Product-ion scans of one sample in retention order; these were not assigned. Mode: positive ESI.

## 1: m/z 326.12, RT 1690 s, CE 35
ProductMz	I
146.057	9
163.800	10
185.011	8
193.962	9
199.829	14
216.814	6
232.277	9
253.928	5
254.972	6
259.792	13
268.214	8
269.210	35
270.271	24
273.061	8
289.870	100
290.867	12
308.107	36
317.352	8

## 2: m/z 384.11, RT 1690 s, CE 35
ProductMz	I
252.063	100
293.878	3
348.130	4
365.338	2
366.232	7

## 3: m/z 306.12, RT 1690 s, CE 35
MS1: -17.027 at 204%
ProductMz	I
180.220	4
188.086	3
208.013	17
219.122	24
237.254	6
271.108	46
288.358	91
289.082	100

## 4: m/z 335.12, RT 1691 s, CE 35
ProductMz	I
257.155	42
271.148	4
281.151	6
287.189	3
299.224	16
317.216	100

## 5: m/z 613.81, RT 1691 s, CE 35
ProductMz	I
358.168	14
396.230	19
421.188	10
433.102	25
434.305	29
442.311	11
451.255	17
485.136	15
488.249	14
493.593	13
535.471	10
541.479	10
554.256	12
577.372	15
578.397	24
581.619	10
595.478	83
596.362	100

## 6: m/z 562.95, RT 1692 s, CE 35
ProductMz	I
343.923	7
345.276	14
349.126	19
381.405	7
417.728	6
440.379	10
450.545	6
474.311	9
478.463	7
489.020	15
491.428	8
499.306	8
515.651	25
526.260	50
527.314	47
544.548	100
545.601	61
554.544	30

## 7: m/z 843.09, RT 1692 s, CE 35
ProductMz	I
501.161	33
529.419	35
594.117	39
596.555	30
622.604	25
623.644	37
671.733	93
680.884	64
752.483	52
807.727	87
824.220	48
825.482	100

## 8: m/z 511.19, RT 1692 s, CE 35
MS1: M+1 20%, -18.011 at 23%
ProductMz	I
167.024	14
282.055	10
283.304	8
292.147	3
331.213	44
349.260	14
436.364	8
457.397	13
475.394	41
483.049	15
493.221	100

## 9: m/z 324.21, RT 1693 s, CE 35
ProductMz	I
212.065	3
268.166	100
306.091	11

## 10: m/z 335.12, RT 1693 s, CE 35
ProductMz	I
257.202	31
281.128	5
287.130	3
299.089	18
317.137	100

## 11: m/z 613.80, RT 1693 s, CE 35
ProductMz	I
279.190	16
280.266	28
355.113	32
359.178	31
370.217	45
415.131	16
433.193	27
434.486	64
482.237	22
488.503	57
489.493	25
542.516	17
549.487	33
550.472	30
560.227	100
561.049	100
577.237	55
595.250	26

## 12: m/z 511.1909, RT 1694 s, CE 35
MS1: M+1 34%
ProductMz	I
204.258	4
258.145	2
313.295	4
331.132	16
347.888	9
349.248	27
370.339	3
379.367	2
385.122	8
427.256	3
438.920	3
445.447	3
449.330	8
457.467	4
475.217	31
484.001	7
493.269	100
501.818	11

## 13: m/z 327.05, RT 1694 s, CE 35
ProductMz	I
133.153	14
173.111	13
201.155	41
211.111	14
227.085	36
230.171	11
233.035	49
237.197	15
251.111	100
254.760	12
258.908	29
260.835	35
270.067	23
272.889	49
283.290	15
290.975	80
291.793	29
308.753	38

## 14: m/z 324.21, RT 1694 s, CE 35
ProductMz	I
212.093	3
268.091	100
306.100	10

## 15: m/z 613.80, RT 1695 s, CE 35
ProductMz	I
220.931	19
235.109	16
271.222	20
275.835	10
451.299	16
483.979	8
511.198	24
577.013	100
578.137	38
595.305	41
610.067	35

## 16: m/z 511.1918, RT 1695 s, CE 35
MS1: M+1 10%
ProductMz	I
223.186	8
257.908	3
262.852	2
295.322	3
331.094	19
349.271	19
430.873	9
439.268	6
452.710	3
459.699	3
475.334	22
493.341	100
501.910	9

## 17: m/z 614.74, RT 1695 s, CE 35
ProductMz	I
332.070	16
434.281	11
517.143	10
544.448	16
578.388	9
579.464	8
596.192	100
596.919	22

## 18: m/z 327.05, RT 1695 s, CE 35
ProductMz	I
144.063	23
165.100	20
176.907	13
201.054	32
227.166	22
229.056	26
250.904	64
260.927	41
269.271	34
271.289	17
272.949	45
281.227	14
289.100	38
290.220	12
290.937	100
308.047	39
309.167	77
318.229	22

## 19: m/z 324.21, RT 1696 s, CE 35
ProductMz	I
212.170	3
268.191	100
287.985	2
306.280	16

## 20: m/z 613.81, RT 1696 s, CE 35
ProductMz	I
354.267	19
415.100	6
440.178	6
452.169	23
577.439	26
595.176	55
596.354	100

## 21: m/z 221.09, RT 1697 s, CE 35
ProductMz	I
144.966	2
175.064	100
184.947	3
203.146	8
204.068	6

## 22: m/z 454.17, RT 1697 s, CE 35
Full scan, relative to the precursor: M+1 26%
ProductMz	I
166.003	100
174.066	15
271.017	95
274.169	32
282.336	19
289.085	12
333.201	20
334.164	36
366.271	10
393.886	24
400.201	12
408.250	19
418.027	25
435.024	13
436.220	64
439.071	25
441.361	15
444.881	15

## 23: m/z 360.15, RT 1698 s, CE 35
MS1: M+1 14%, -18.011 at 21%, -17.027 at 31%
ProductMz	I
180.970	3
195.104	4
258.886	2
270.326	10
288.862	12
294.135	3
314.392	13
324.797	100
342.001	38

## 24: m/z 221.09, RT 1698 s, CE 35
ProductMz	I
144.830	3
175.004	100
202.211	2
203.092	9
204.062	6

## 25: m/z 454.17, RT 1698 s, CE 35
ProductMz	I
166.077	100
198.001	7
207.146	8
253.173	19
270.992	28
281.095	5
288.994	35
325.053	10
334.206	32
364.074	46
375.857	4
392.306	7
393.965	16
406.334	15
409.403	9
418.159	6
436.246	48
444.207	14

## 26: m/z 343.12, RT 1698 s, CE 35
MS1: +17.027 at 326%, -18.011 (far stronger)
ProductMz	I
114.982	12
130.992	12
162.903	10
173.055	14
178.934	7
181.034	22
198.789	10
211.073	7
228.211	7
241.089	7
259.099	7
260.230	7
271.122	10
288.858	51
290.087	21
307.121	30
325.056	100
334.401	30

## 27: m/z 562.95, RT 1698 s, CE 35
ProductMz	I
369.244	31
381.353	11
383.244	13
399.111	17
400.402	20
437.025	10
472.433	22
474.791	23
478.245	14
505.712	39
509.055	11
517.295	19
520.675	40
526.119	61
527.420	12
541.869	54
544.314	100
545.359	46

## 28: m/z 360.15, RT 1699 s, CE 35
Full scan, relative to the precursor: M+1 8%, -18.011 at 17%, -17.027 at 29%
ProductMz	I
144.896	2
162.858	4
198.061	2
270.302	6
289.095	6
299.754	3
306.989	2
312.307	3
314.223	3
324.352	15
325.094	100
332.190	11
342.037	39
342.860	9

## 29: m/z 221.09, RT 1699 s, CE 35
ProductMz	I
174.999	100
203.060	6
204.057	4

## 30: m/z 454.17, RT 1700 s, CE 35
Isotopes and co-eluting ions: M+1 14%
ProductMz	I
166.030	100
174.061	7
236.256	7
253.116	8
271.051	29
274.253	22
288.937	27
291.893	11
318.255	7
328.153	6
334.166	22
363.991	17
393.985	19
418.240	9
435.207	26
436.265	74
441.735	13
445.244	10

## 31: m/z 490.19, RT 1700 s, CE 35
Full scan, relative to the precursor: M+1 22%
ProductMz	I
166.066	8
168.104	3
204.048	4
310.238	91
328.051	16
361.411	4
370.024	3
400.246	2
409.488	3
436.035	5
437.065	2
448.462	10
454.215	10
454.915	9
471.526	21
472.305	100
480.907	17

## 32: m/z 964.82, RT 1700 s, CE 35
ProductMz	I
538.320	100
697.718	88
802.431	70
844.265	68
910.339	73
928.493	47
935.785	23

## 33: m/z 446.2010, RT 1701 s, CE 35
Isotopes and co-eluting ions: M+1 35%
ProductMz	I
266.206	5
284.254	4
410.397	4
428.244	100

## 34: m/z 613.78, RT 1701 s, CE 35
ProductMz	I
242.740	6
353.390	5
354.956	12
357.033	16
378.229	18
434.146	33
452.508	10
505.656	8
530.066	26
576.896	59
578.190	51
595.293	100
596.442	67

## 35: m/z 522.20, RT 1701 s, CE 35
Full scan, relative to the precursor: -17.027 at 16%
ProductMz	I
294.345	35
344.355	74
360.213	41
396.134	38
419.185	11
432.302	72
504.268	16
508.261	100

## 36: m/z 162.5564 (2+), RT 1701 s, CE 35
ProductMz	I
89.036	2
96.991	5
102.855	2
106.908	11
114.855	6
116.857	95
126.944	13
134.357	3
134.997	11
144.935	100

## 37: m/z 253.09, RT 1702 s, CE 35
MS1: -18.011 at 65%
ProductMz	I
156.802	4
162.945	4
165.030	7
166.959	5
170.911	4
178.913	15
187.130	6
188.955	12
193.085	5
199.026	9
205.004	4
206.981	22
211.987	5
216.992	51
223.190	7
225.174	17
234.923	100
236.105	13

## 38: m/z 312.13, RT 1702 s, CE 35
ProductMz	I
180.100	100
266.197	2
271.244	2
276.118	2
294.234	11
302.839	3

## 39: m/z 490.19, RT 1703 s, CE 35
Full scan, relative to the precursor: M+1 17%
ProductMz	I
166.086	2
310.128	68
328.157	9
424.784	2
454.301	6
463.202	7
472.118	100
481.175	8

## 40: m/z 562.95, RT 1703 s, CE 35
ProductMz	I
313.015	14
317.274	24
365.448	14
366.989	13
382.176	21
400.122	26
436.396	21
438.451	20
441.291	11
470.279	17
478.451	16
508.314	35
519.432	26
527.069	29
534.811	30
544.231	100
545.168	15
551.246	31

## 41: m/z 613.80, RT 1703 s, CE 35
ProductMz	I
345.955	16
353.406	49
357.278	6
361.039	6
406.457	9
432.342	8
434.193	29
452.093	6
482.403	4
506.248	14
549.061	7
566.209	3
570.235	14
587.246	11
595.352	27
596.385	100
597.774	10
604.394	22

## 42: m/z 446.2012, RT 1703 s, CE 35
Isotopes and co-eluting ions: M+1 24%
ProductMz	I
266.159	7
284.170	4
427.361	4
428.360	100
436.846	3

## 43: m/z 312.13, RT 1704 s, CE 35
ProductMz	I
180.077	100
294.133	6

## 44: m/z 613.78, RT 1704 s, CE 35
ProductMz	I
271.333	10
373.317	13
452.483	31
489.323	10
517.074	13
524.757	34
570.160	17
577.271	55
582.242	14
586.072	27
596.551	100
604.472	20

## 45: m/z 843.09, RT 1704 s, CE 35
ProductMz	I
458.896	48
548.076	21
571.993	18
590.446	22
650.574	60
652.534	41
680.323	42
734.500	15
752.189	35
753.333	69
779.406	45
788.157	14
798.164	100
807.989	66
812.011	62
824.073	92
825.195	25
831.497	72

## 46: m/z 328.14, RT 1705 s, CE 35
ProductMz	I
177.914	3
310.178	100

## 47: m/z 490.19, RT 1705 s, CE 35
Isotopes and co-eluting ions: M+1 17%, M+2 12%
ProductMz	I
310.215	56
328.221	18
329.165	2
454.269	3
462.389	3
472.126	100

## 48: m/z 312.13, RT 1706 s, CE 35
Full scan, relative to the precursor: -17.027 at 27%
ProductMz	I
180.114	100
294.126	5

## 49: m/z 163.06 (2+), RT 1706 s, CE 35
ProductMz	I
84.612	7
92.773	2
96.661	3
98.752	4
107.084	6
114.917	12
116.921	89
126.899	11
134.877	30
144.369	7
144.985	100

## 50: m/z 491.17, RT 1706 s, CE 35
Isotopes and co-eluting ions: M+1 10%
ProductMz	I
203.045	4
228.020	2
310.239	20
311.209	10
328.108	2
329.263	38
371.147	17
400.848	2
407.201	3
437.209	9
455.152	94
455.941	3
458.059	3
464.403	2
472.431	41
473.300	100
479.402	4

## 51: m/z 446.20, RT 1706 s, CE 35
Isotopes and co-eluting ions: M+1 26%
ProductMz	I
266.266	3
284.174	3
312.901	2
428.225	100
433.230	3

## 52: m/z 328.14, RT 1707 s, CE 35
ProductMz	I
207.872	2
292.177	5
310.116	100
319.396	5

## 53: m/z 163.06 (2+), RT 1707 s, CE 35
ProductMz	I
84.855	3
90.900	2
102.928	2
106.869	7
114.957	3
116.951	76
126.978	13
134.876	19
144.976	100

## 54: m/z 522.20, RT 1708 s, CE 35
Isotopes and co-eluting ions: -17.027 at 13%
ProductMz	I
324.266	4
325.130	8
342.081	7
342.829	11
360.238	16
368.282	5
382.316	13
405.232	14
472.863	8
476.505	8
478.271	8
480.879	8
486.683	25
491.365	7
504.210	100
505.759	22
510.467	15
512.976	16

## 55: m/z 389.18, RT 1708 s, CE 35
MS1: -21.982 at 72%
ProductMz	I
218.212	3
227.117	61
280.865	5
291.198	5
299.028	100
299.853	12
308.696	4
324.673	9
329.279	39
330.313	3
335.018	5
341.217	8
343.280	9
359.017	9
361.272	11
371.187	68
372.105	12
380.099	18

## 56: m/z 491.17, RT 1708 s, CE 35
ProductMz	I
165.966	2
209.059	2
310.178	6
311.225	10
312.068	5
329.173	25
347.306	2
371.088	12
406.321	2
407.258	3
437.259	4
454.344	2
455.285	49
472.412	21
473.195	100
474.326	3
481.759	3

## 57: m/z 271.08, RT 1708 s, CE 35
ProductMz	I
97.071	5
124.871	9
126.973	15
147.059	8
160.916	10
180.964	5
187.174	7
191.151	8
199.097	5
205.136	18
207.072	11
211.117	18
223.068	9
228.848	6
235.110	23
240.807	11
243.112	7
253.105	100

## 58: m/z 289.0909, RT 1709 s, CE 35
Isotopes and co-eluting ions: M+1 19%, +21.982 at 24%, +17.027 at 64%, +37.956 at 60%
ProductMz	I
126.974	60
131.973	4
144.987	14
169.078	10
184.977	2
187.130	11
194.917	4
201.210	5
208.216	5
211.126	10
228.922	6
235.075	5
242.815	3
245.307	3
253.006	49
259.048	3
271.159	100
280.168	43

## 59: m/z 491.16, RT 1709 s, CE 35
ProductMz	I
310.235	8
311.218	9
329.262	29
347.224	3
371.132	8
401.213	3
406.766	2
419.271	5
437.193	6
455.246	65
472.505	18
473.192	100
474.124	4

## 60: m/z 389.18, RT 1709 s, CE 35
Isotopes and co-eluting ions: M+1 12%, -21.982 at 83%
ProductMz	I
185.064	6
198.207	3
227.149	65
271.230	3
289.041	6
297.997	15
299.062	100
300.255	6
311.129	8
329.161	44
330.318	10
345.425	14
347.396	14
351.812	4
353.218	4
371.214	83
372.349	4
380.220	40

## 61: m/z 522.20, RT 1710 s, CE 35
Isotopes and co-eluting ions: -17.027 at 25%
ProductMz	I
266.276	13
271.178	11
295.328	12
342.256	14
355.213	17
357.376	18
360.263	23
369.018	23
396.314	24
404.266	21
431.666	22
432.752	29
467.364	16
474.391	17
487.192	12
503.428	32
504.447	100
513.168	66

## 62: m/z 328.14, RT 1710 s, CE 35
ProductMz	I
310.228	100

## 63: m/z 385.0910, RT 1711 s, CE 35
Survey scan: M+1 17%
ProductMz	I
252.032	12
253.230	6
258.910	9
265.022	4
277.040	34
294.994	77
306.951	9
319.050	3
324.976	64
330.991	2
337.087	4
349.183	38
366.371	20
367.058	100
375.652	7

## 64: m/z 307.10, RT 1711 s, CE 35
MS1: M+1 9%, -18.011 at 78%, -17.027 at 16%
ProductMz	I
127.121	8
144.980	25
162.969	4
198.894	5
215.046	4
216.224	9
218.983	12
224.925	5
243.017	16
247.159	6
259.091	11
261.023	21
270.189	7
271.031	52
271.929	13
279.199	5
289.025	100
290.016	14

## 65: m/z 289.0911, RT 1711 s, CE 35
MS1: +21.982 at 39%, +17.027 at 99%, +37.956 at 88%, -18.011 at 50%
ProductMz	I
127.027	33
144.916	9
162.845	5
169.004	9
197.159	4
206.991	6
211.077	11
218.958	4
223.008	13
225.098	7
227.207	6
241.069	4
243.094	8
253.084	33
271.014	100
271.779	5
279.984	31
280.718	5

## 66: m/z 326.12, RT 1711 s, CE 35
ProductMz	I
144.928	5
162.874	7
211.121	5
213.042	8
235.915	7
248.092	6
254.049	8
259.809	8
268.315	36
269.271	90
270.218	21
272.001	22
273.076	5
280.161	7
289.839	100
291.067	37
308.202	48
309.111	6

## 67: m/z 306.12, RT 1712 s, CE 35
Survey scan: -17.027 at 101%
ProductMz	I
142.001	4
175.082	3
180.026	10
204.147	2
208.137	4
216.006	3
260.153	3
270.123	5
271.024	69
288.289	56
289.082	100
296.811	4

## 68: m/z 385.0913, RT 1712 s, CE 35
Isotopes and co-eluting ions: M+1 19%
ProductMz	I
252.147	10
259.104	9
264.914	4
276.999	33
286.053	3
295.085	50
306.999	5
324.952	48
331.203	2
337.090	2
343.327	2
349.044	34
366.954	100
375.840	11

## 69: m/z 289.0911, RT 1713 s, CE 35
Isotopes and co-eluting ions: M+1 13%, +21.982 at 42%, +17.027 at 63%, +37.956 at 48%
ProductMz	I
126.885	29
163.092	7
183.041	6
199.065	8
200.085	5
200.971	10
202.858	4
208.031	15
211.113	7
223.042	7
229.181	6
242.973	19
247.253	9
253.074	20
265.783	8
271.062	100
280.033	53
280.812	6

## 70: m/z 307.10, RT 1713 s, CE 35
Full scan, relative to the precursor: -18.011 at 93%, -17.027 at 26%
ProductMz	I
126.977	6
145.033	19
162.890	8
180.918	7
199.113	4
216.203	6
217.036	4
241.099	8
242.941	8
245.159	7
253.061	12
254.195	5
259.031	6
261.066	17
271.086	26
272.084	14
289.040	100
289.923	24

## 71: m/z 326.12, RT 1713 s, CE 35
ProductMz	I
211.240	8
214.087	6
217.797	8
247.861	8
254.178	7
259.923	9
264.763	4
268.258	7
269.108	15
270.283	17
272.000	18
273.139	6
288.800	7
290.001	86
291.174	24
307.164	5
308.050	100
316.848	6

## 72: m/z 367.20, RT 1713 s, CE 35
ProductMz	I
151.113	6
169.079	6
187.041	28
188.126	5
204.948	82
218.775	3
258.189	4
275.271	3
277.147	4
298.143	25
307.055	20
312.981	4
321.144	5
331.010	17
339.187	3
349.153	100
350.281	4
357.771	4

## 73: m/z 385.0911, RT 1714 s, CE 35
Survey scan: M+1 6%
ProductMz	I
192.057	3
259.026	7
261.118	4
264.956	5
277.020	45
289.150	5
290.181	3
294.839	100
300.670	4
306.881	5
319.264	10
324.972	74
331.283	5
337.177	9
349.000	42
351.865	7
367.090	92
375.886	17

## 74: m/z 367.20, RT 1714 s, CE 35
ProductMz	I
157.084	15
185.028	4
187.192	40
188.206	3
205.001	100
247.033	7
262.226	4
271.005	8
298.240	22
300.977	5
307.103	17
313.037	5
318.873	4
331.136	10
349.124	63
350.209	5
354.428	7
357.917	18

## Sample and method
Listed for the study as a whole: food metagenome, blank sample
Acquired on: LTQ-FT (Thermo Fisher Scientific)
This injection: organism: food metagenome; food: Honey
Title: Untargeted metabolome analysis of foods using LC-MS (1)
